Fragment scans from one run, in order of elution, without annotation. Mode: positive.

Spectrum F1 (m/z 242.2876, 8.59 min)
BEGIN PEAKS
87.977 = 5
107.968 = 4
112.076 = 5
125.094 = 4
134.085 = 4
184.882 = 4
189.128 = 5
201.117 = 3
202.909 = 5
216.130 = 5
242.287 = 100
END PEAKS

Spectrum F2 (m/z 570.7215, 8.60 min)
BEGIN PEAKS
80.945 = 6
111.117 = 5
117.090 = 12
157.104 = 4
175.134 = 14
184.881 = 4
186.126 = 17
191.021 = 5
215.145 = 16
244.164 = 8
248.160 = 9
264.081 = 4
266.176 = 4
291.214 = 6
295.909 = 7
306.207 = 5
329.201 = 4
431.878 = 6
447.286 = 7
561.347 = 5
567.283 = 4
570.719 = 100
END PEAKS

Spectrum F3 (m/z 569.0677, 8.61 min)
BEGIN PEAKS
81.031 = 100
90.975 = 30
99.082 = 28
117.098 = 33
128.953 = 27
149.131 = 24
157.105 = 24
175.135 = 53
177.119 = 25
184.888 = 47
226.957 = 55
231.161 = 24
233.178 = 24
244.167 = 64
267.186 = 31
273.189 = 58
291.215 = 26
444.379 = 25
461.436 = 26
486.892 = 30
552.429 = 30
565.902 = 24
END PEAKS

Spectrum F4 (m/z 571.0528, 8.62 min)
BEGIN PEAKS
81.030 = 7
117.093 = 11
157.105 = 3
186.129 = 4
215.137 = 4
233.175 = 6
244.162 = 4
247.835 = 3
267.178 = 3
336.675 = 3
475.813 = 3
487.325 = 5
498.189 = 3
545.358 = 4
553.095 = 3
563.687 = 3
569.440 = 6
571.055 = 100
END PEAKS

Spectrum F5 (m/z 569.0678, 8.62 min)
BEGIN PEAKS
81.032 = 100
99.066 = 24
117.092 = 68
118.097 = 29
139.072 = 29
184.889 = 41
186.125 = 80
226.955 = 56
234.026 = 31
244.170 = 41
247.834 = 50
267.183 = 47
282.280 = 28
284.820 = 30
331.224 = 28
371.231 = 27
399.229 = 26
525.870 = 33
532.559 = 27
561.252 = 27
563.404 = 41
566.599 = 25
END PEAKS

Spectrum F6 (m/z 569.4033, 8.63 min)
BEGIN PEAKS
81.031 = 61
99.082 = 21
107.971 = 15
117.091 = 73
118.096 = 21
157.105 = 34
186.125 = 100
215.147 = 26
226.954 = 23
233.179 = 20
234.183 = 21
244.171 = 34
247.831 = 23
274.192 = 14
291.218 = 43
302.218 = 14
311.222 = 15
380.237 = 14
505.386 = 14
516.862 = 19
562.838 = 15
566.362 = 16
END PEAKS

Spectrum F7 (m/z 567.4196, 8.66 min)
BEGIN PEAKS
81.032 = 69
99.078 = 16
117.090 = 100
118.094 = 18
157.106 = 18
175.134 = 47
184.891 = 22
186.124 = 37
215.147 = 63
226.950 = 32
233.176 = 37
247.829 = 52
248.164 = 17
267.178 = 31
273.189 = 31
310.320 = 26
329.194 = 15
389.255 = 30
447.289 = 28
563.365 = 25
565.575 = 19
END PEAKS

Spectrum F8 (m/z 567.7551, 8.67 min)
BEGIN PEAKS
81.029 = 88
99.079 = 35
117.091 = 84
175.138 = 28
186.123 = 100
215.147 = 52
226.958 = 26
233.175 = 27
244.168 = 50
267.186 = 25
273.182 = 20
284.825 = 27
309.229 = 22
310.959 = 23
313.205 = 25
525.364 = 22
545.366 = 19
565.342 = 21
565.448 = 23
565.563 = 18
566.071 = 19
566.139 = 20
END PEAKS

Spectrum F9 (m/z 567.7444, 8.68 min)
BEGIN PEAKS
81.030 = 100
99.085 = 16
106.088 = 16
115.075 = 25
117.092 = 94
175.132 = 54
186.128 = 55
215.143 = 39
233.160 = 15
233.181 = 27
244.167 = 55
248.161 = 38
282.282 = 26
310.313 = 16
313.203 = 20
331.208 = 20
389.259 = 19
447.303 = 17
553.425 = 16
565.562 = 39
END PEAKS

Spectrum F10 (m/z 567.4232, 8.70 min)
BEGIN PEAKS
81.029 = 78
117.089 = 59
175.133 = 41
186.125 = 100
214.134 = 26
215.153 = 46
228.815 = 27
233.179 = 53
244.167 = 31
247.837 = 44
267.185 = 29
273.188 = 33
282.286 = 26
286.863 = 30
310.314 = 32
313.199 = 28
352.801 = 40
429.287 = 34
430.281 = 33
438.298 = 46
565.568 = 48
565.814 = 29
END PEAKS

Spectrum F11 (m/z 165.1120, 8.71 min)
BEGIN PEAKS
80.948 = 4
81.042 = 6
83.059 = 7
84.044 = 4
85.037 = 3
107.065 = 3
108.002 = 3
108.080 = 4
124.051 = 3
124.087 = 100
125.073 = 17
135.059 = 2
139.104 = 3
147.064 = 3
148.061 = 2
148.089 = 13
165.113 = 65
END PEAKS

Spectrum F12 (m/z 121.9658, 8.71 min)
BEGIN PEAKS
121.932 = 9
121.965 = 75
122.071 = 51
122.095 = 100
END PEAKS

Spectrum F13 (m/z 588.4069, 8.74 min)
BEGIN PEAKS
81.031 = 23
107.967 = 23
117.093 = 57
118.099 = 25
157.104 = 30
184.890 = 100
202.903 = 23
206.130 = 21
215.148 = 68
233.182 = 35
252.874 = 24
285.825 = 22
286.867 = 35
329.188 = 27
371.236 = 22
390.945 = 21
452.143 = 32
456.236 = 22
461.151 = 21
487.274 = 26
586.336 = 34
586.830 = 23
END PEAKS

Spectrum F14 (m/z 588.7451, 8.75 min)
BEGIN PEAKS
81.031 = 94
117.085 = 54
147.016 = 69
184.887 = 100
215.141 = 52
215.169 = 45
229.147 = 81
235.964 = 46
244.162 = 45
248.164 = 88
267.180 = 54
273.194 = 54
310.307 = 70
313.195 = 51
343.166 = 52
350.219 = 60
360.258 = 63
371.243 = 57
450.987 = 48
451.926 = 54
522.869 = 48
524.345 = 60
END PEAKS

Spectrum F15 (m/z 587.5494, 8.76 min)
BEGIN PEAKS
80.948 = 10
81.031 = 20
117.091 = 27
118.096 = 20
175.131 = 16
184.893 = 26
186.124 = 44
190.002 = 11
190.018 = 9
195.971 = 9
215.109 = 10
233.172 = 19
244.167 = 25
292.236 = 11
294.875 = 9
342.775 = 15
429.291 = 22
497.591 = 10
569.410 = 10
570.728 = 10
585.376 = 9
587.543 = 100
END PEAKS

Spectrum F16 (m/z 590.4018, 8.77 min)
BEGIN PEAKS
81.031 = 16
117.090 = 9
184.888 = 6
186.125 = 19
228.804 = 4
233.180 = 6
267.179 = 4
273.189 = 6
302.209 = 6
310.315 = 6
322.180 = 4
368.955 = 4
371.242 = 11
427.321 = 5
564.057 = 4
587.495 = 6
587.548 = 61
588.160 = 4
588.329 = 4
588.391 = 9
588.555 = 30
590.402 = 100
END PEAKS

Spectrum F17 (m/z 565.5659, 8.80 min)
BEGIN PEAKS
93.074 = 12
117.091 = 28
118.094 = 16
124.937 = 10
158.963 = 24
169.036 = 13
184.889 = 26
226.953 = 14
273.171 = 9
281.295 = 23
282.280 = 100
283.281 = 17
299.307 = 27
309.329 = 20
310.313 = 50
311.311 = 42
327.336 = 41
346.800 = 12
352.814 = 9
475.336 = 9
558.713 = 10
563.372 = 33
END PEAKS

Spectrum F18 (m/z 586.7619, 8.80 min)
BEGIN PEAKS
81.031 = 100
87.041 = 24
101.099 = 20
117.091 = 74
157.108 = 23
175.132 = 38
186.127 = 78
215.147 = 28
233.176 = 46
244.166 = 40
247.831 = 41
255.156 = 17
273.183 = 19
331.228 = 19
583.869 = 23
END PEAKS

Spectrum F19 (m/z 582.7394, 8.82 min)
BEGIN PEAKS
81.031 = 76
117.091 = 100
118.088 = 21
175.132 = 28
184.893 = 17
185.117 = 17
186.125 = 43
195.973 = 16
215.149 = 14
233.180 = 37
273.187 = 18
291.219 = 24
299.299 = 18
313.202 = 24
328.748 = 14
331.224 = 14
331.726 = 21
409.267 = 24
503.310 = 26
563.358 = 14
580.389 = 19
580.920 = 18
END PEAKS

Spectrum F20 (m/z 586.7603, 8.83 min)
BEGIN PEAKS
81.031 = 35
99.079 = 19
108.082 = 19
117.091 = 100
157.101 = 19
175.133 = 33
186.123 = 76
215.146 = 44
233.173 = 71
244.164 = 91
255.160 = 19
273.185 = 27
291.211 = 19
302.213 = 26
331.213 = 18
389.258 = 23
END PEAKS

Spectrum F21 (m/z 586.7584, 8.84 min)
BEGIN PEAKS
81.031 = 65
99.081 = 23
101.095 = 26
115.077 = 20
117.093 = 100
175.133 = 65
186.124 = 72
215.147 = 81
233.175 = 63
244.164 = 37
247.829 = 32
267.178 = 34
273.185 = 45
313.203 = 21
331.203 = 21
372.252 = 21
389.251 = 24
409.268 = 24
429.296 = 33
438.290 = 23
447.304 = 23
503.316 = 21
END PEAKS

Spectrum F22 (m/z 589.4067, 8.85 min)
BEGIN PEAKS
81.030 = 21
99.080 = 6
107.966 = 3
115.076 = 4
117.090 = 12
157.106 = 4
175.133 = 11
186.124 = 12
187.130 = 3
215.146 = 13
228.815 = 3
233.174 = 4
244.170 = 4
247.833 = 7
248.169 = 4
273.187 = 8
302.213 = 5
313.198 = 3
447.299 = 4
496.335 = 4
587.408 = 4
587.549 = 100
END PEAKS

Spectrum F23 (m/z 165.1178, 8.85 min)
BEGIN PEAKS
83.062 = 2
84.043 = 6
97.062 = 6
107.062 = 7
123.085 = 6
124.042 = 3
124.087 = 100
124.160 = 5
125.071 = 9
138.094 = 4
147.092 = 3
148.052 = 5
148.087 = 9
END PEAKS

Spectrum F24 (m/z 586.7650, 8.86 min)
BEGIN PEAKS
81.029 = 85
99.080 = 19
115.075 = 20
117.092 = 100
157.103 = 31
175.135 = 40
186.127 = 77
215.148 = 40
233.182 = 23
244.164 = 56
247.830 = 38
273.183 = 19
291.219 = 21
302.212 = 28
305.871 = 20
311.203 = 17
313.199 = 17
325.220 = 20
331.210 = 18
389.250 = 18
429.283 = 20
END PEAKS

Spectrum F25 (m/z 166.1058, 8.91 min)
BEGIN PEAKS
81.036 = 3
84.044 = 6
85.040 = 3
89.035 = 2
107.062 = 7
108.065 = 2
109.050 = 2
110.061 = 4
123.069 = 3
124.087 = 100
125.076 = 8
148.088 = 14
149.071 = 5
END PEAKS

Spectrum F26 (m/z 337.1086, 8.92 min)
BEGIN PEAKS
109.100 = 3
147.080 = 3
152.005 = 5
169.030 = 15
209.080 = 2
277.115 = 5
282.154 = 3
296.136 = 2
319.238 = 4
335.187 = 2
335.221 = 3
335.300 = 3
337.105 = 100
END PEAKS

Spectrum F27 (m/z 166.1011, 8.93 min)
BEGIN PEAKS
83.059 = 1
84.044 = 5
107.063 = 7
109.007 = 2
110.059 = 1
123.096 = 2
124.088 = 56
124.146 = 1
125.068 = 3
125.090 = 6
126.066 = 3
126.080 = 3
138.080 = 2
148.087 = 7
149.085 = 4
151.010 = 4
166.098 = 100
END PEAKS

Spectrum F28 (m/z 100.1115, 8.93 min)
BEGIN PEAKS
83.086 = 80
100.112 = 100
END PEAKS

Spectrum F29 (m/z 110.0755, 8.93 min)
BEGIN PEAKS
97.010 = 5
106.015 = 23
110.072 = 100
END PEAKS

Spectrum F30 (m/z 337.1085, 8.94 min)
BEGIN PEAKS
89.059 = 2
116.026 = 2
137.059 = 2
149.999 = 2
152.104 = 3
169.035 = 5
182.232 = 2
184.897 = 3
193.044 = 2
197.030 = 2
290.023 = 2
321.106 = 3
335.130 = 2
337.106 = 100
END PEAKS

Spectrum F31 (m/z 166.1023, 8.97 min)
BEGIN PEAKS
83.050 = 3
84.044 = 4
107.057 = 5
109.076 = 4
123.093 = 2
124.087 = 100
125.049 = 2
125.075 = 10
148.090 = 3
END PEAKS

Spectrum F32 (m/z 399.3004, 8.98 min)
BEGIN PEAKS
89.058 = 43
151.114 = 30
161.019 = 33
184.886 = 100
216.059 = 32
222.040 = 24
227.027 = 32
227.954 = 37
231.893 = 34
262.091 = 28
265.962 = 41
269.132 = 30
269.928 = 33
279.131 = 29
284.815 = 30
286.813 = 32
293.123 = 30
303.196 = 29
353.242 = 38
354.231 = 28
363.107 = 39
397.287 = 61
END PEAKS

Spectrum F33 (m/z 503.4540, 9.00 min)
BEGIN PEAKS
168.015 = 7
184.889 = 13
207.029 = 11
230.988 = 7
235.139 = 7
252.876 = 14
269.004 = 8
284.728 = 10
294.172 = 9
324.901 = 7
325.810 = 8
326.159 = 8
330.181 = 10
374.006 = 8
388.854 = 10
411.271 = 9
456.842 = 10
465.016 = 8
501.323 = 23
501.371 = 26
501.444 = 9
503.453 = 100
END PEAKS

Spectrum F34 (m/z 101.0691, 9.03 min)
BEGIN PEAKS
83.085 = 19
101.071 = 100
END PEAKS

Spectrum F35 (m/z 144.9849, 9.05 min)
BEGIN PEAKS
85.039 = 6
86.099 = 3
120.988 = 3
121.967 = 100
122.970 = 3
131.959 = 10
144.982 = 27
END PEAKS

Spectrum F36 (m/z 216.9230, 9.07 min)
BEGIN PEAKS
80.946 = 100
82.941 = 32
157.030 = 19
163.062 = 23
176.084 = 22
200.067 = 25
END PEAKS

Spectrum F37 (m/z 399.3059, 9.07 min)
BEGIN PEAKS
80.947 = 5
89.056 = 5
105.005 = 5
153.981 = 5
184.893 = 5
190.910 = 6
235.150 = 4
254.909 = 4
259.990 = 4
260.105 = 5
265.106 = 4
271.126 = 6
284.808 = 8
319.151 = 4
329.034 = 5
337.106 = 4
343.224 = 4
353.263 = 6
353.826 = 4
397.187 = 7
397.305 = 6
399.310 = 100
END PEAKS

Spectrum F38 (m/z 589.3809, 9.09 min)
BEGIN PEAKS
87.043 = 2
184.889 = 3
200.120 = 2
216.920 = 3
226.955 = 3
299.138 = 2
310.309 = 2
346.219 = 2
494.910 = 3
568.372 = 2
587.437 = 2
587.552 = 100
589.377 = 11
END PEAKS

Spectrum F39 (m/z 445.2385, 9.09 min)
BEGIN PEAKS
106.948 = 7
184.886 = 4
195.970 = 5
206.891 = 6
217.954 = 4
226.953 = 6
233.949 = 4
238.978 = 5
242.128 = 5
261.053 = 6
309.994 = 5
311.140 = 5
333.119 = 5
344.087 = 5
376.028 = 5
379.063 = 5
399.935 = 5
442.204 = 5
443.231 = 9
443.274 = 13
443.337 = 100
445.242 = 55
END PEAKS

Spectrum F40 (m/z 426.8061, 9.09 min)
BEGIN PEAKS
90.975 = 100
123.042 = 23
126.051 = 19
163.111 = 20
166.096 = 20
177.086 = 24
184.886 = 37
190.020 = 19
191.018 = 19
197.080 = 31
226.954 = 28
243.249 = 20
244.842 = 26
244.931 = 25
294.128 = 23
300.066 = 20
312.827 = 21
321.779 = 26
371.162 = 19
381.828 = 21
425.217 = 21
425.267 = 20
END PEAKS

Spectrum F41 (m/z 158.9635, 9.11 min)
BEGIN PEAKS
90.976 = 100
142.067 = 6
153.983 = 8
END PEAKS

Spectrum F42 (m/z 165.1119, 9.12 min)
BEGIN PEAKS
83.059 = 3
84.043 = 4
111.901 = 4
124.087 = 100
125.071 = 11
136.082 = 3
146.027 = 3
147.095 = 3
148.088 = 15
149.068 = 3
165.115 = 50
END PEAKS

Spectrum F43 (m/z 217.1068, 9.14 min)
BEGIN PEAKS
80.946 = 17
90.975 = 17
175.101 = 4
200.079 = 4
215.260 = 5
217.104 = 100
END PEAKS

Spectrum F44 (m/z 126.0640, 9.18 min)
BEGIN PEAKS
85.034 = 9
85.073 = 17
108.062 = 6
124.088 = 22
126.067 = 100
END PEAKS

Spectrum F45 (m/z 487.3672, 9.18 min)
BEGIN PEAKS
82.944 = 9
90.978 = 10
125.128 = 6
149.943 = 9
158.948 = 5
175.091 = 8
181.021 = 6
184.905 = 8
190.902 = 6
206.071 = 7
218.925 = 5
226.948 = 6
227.964 = 8
286.989 = 10
318.846 = 6
324.016 = 7
343.231 = 6
352.804 = 7
353.782 = 5
485.262 = 6
485.334 = 10
487.363 = 100
END PEAKS

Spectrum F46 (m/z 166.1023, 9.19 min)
BEGIN PEAKS
84.047 = 2
85.040 = 4
97.049 = 3
107.062 = 11
108.068 = 4
109.074 = 3
124.087 = 100
125.071 = 11
138.086 = 3
148.089 = 5
149.082 = 4
150.081 = 3
151.010 = 3
151.087 = 3
END PEAKS

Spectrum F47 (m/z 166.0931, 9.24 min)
BEGIN PEAKS
81.038 = 2
83.059 = 2
107.059 = 5
124.087 = 100
125.073 = 6
125.091 = 7
126.044 = 2
148.088 = 11
149.067 = 3
END PEAKS

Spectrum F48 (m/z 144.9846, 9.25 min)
BEGIN PEAKS
85.038 = 5
104.046 = 3
121.966 = 100
123.967 = 4
131.962 = 13
144.982 = 36
END PEAKS

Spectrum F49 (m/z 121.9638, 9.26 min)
BEGIN PEAKS
82.065 = 20
83.060 = 8
121.967 = 100
END PEAKS

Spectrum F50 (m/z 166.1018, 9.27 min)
BEGIN PEAKS
81.040 = 2
84.044 = 2
107.059 = 7
121.975 = 2
123.093 = 4
124.058 = 2
124.087 = 100
125.072 = 8
138.101 = 2
149.079 = 6
149.107 = 3
END PEAKS

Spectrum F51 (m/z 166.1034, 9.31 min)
BEGIN PEAKS
81.041 = 2
83.062 = 5
84.043 = 4
107.084 = 3
124.087 = 100
125.070 = 6
125.090 = 5
126.078 = 3
132.076 = 3
147.091 = 6
148.088 = 14
149.079 = 3
150.103 = 3
END PEAKS

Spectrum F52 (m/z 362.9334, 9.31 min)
BEGIN PEAKS
82.945 = 7
83.046 = 7
85.063 = 7
90.975 = 34
91.981 = 7
126.025 = 9
158.927 = 5
158.964 = 56
163.078 = 6
185.161 = 10
219.104 = 8
224.002 = 9
226.952 = 100
227.045 = 5
237.102 = 6
239.030 = 7
263.202 = 7
295.093 = 5
307.153 = 5
346.078 = 6
348.316 = 6
361.138 = 14
END PEAKS

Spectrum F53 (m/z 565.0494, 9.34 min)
BEGIN PEAKS
90.977 = 15
158.966 = 33
177.094 = 7
184.889 = 10
213.912 = 8
226.954 = 38
235.161 = 10
282.277 = 19
294.941 = 16
309.329 = 7
310.312 = 14
326.883 = 8
327.343 = 10
337.100 = 11
362.926 = 10
364.940 = 8
430.918 = 10
561.315 = 8
562.330 = 28
563.337 = 12
563.389 = 7
565.046 = 100
END PEAKS

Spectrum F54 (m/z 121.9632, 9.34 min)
BEGIN PEAKS
79.947 = 49
80.942 = 100
END PEAKS

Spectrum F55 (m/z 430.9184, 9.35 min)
BEGIN PEAKS
82.027 = 8
90.976 = 15
140.071 = 15
147.013 = 12
158.963 = 38
159.966 = 8
214.991 = 7
226.902 = 9
226.953 = 100
245.193 = 9
250.101 = 7
259.018 = 8
263.113 = 9
297.007 = 8
332.110 = 10
332.272 = 7
363.012 = 7
363.205 = 9
368.010 = 7
428.261 = 9
428.308 = 42
429.287 = 41
END PEAKS

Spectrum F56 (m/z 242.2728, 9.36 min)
BEGIN PEAKS
87.976 = 53
106.950 = 40
107.969 = 100
152.969 = 58
161.080 = 70
174.012 = 53
184.886 = 98
222.119 = 58
END PEAKS

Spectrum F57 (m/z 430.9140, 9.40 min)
BEGIN PEAKS
90.975 = 13
109.075 = 8
133.070 = 8
158.963 = 37
165.056 = 6
184.888 = 7
190.020 = 6
208.074 = 6
217.929 = 6
226.952 = 100
255.096 = 8
284.077 = 7
301.005 = 7
303.938 = 9
317.216 = 6
339.908 = 6
359.968 = 7
366.193 = 7
412.157 = 6
428.310 = 36
429.286 = 32
429.327 = 16
END PEAKS

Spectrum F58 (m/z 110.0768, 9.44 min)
BEGIN PEAKS
99.512 = 74
106.014 = 100
END PEAKS

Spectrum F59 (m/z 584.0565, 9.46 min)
BEGIN PEAKS
81.031 = 13
87.047 = 9
90.975 = 12
99.082 = 19
170.026 = 10
195.975 = 28
206.139 = 16
235.168 = 18
235.965 = 14
263.961 = 20
317.877 = 20
331.951 = 16
399.933 = 32
420.887 = 10
429.790 = 11
450.899 = 10
494.906 = 12
581.273 = 13
581.349 = 10
582.279 = 11
582.370 = 99
584.058 = 100
END PEAKS

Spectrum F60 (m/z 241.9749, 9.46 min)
BEGIN PEAKS
87.975 = 32
107.965 = 100
135.093 = 45
161.106 = 41
187.106 = 27
210.118 = 39
224.116 = 51
END PEAKS

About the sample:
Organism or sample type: Homo sapiens
Instrument: impact
Extract: ethanol-water (9:1)
Material: feces
Time: day 24
Clinical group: healthy
Method: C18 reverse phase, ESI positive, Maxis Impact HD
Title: Malawi Legume Study
